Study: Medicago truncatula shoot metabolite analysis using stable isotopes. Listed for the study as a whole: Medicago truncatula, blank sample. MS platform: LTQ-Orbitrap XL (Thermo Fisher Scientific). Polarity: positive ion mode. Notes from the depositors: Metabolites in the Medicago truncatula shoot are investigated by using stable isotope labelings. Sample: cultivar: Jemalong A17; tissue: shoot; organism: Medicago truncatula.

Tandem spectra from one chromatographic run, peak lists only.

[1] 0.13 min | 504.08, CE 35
Dominant (50-100%):
202.39

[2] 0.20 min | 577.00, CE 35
Dominant (50-100%):
470.60

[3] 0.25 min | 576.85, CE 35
Dominant (50-100%):
547.44

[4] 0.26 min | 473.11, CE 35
Dominant (50-100%):
186.72

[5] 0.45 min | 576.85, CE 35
Dominant (50-100%):
214.80

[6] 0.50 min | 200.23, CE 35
Dominant (50-100%):
199.64

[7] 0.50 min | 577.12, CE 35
Dominant (50-100%):
403.75

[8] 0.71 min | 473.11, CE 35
Intermediate (10-50%):
433.29
Dominant (50-100%):
284.41

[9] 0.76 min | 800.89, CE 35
Dominant (50-100%):
544.33

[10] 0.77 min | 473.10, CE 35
Dominant (50-100%):
397.35

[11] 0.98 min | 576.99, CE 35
Intermediate (10-50%):
246.41
Dominant (50-100%):
306.28; 501.70

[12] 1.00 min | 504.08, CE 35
Intermediate (10-50%):
486.00
Dominant (50-100%):
266.85; 406.31; 446.52
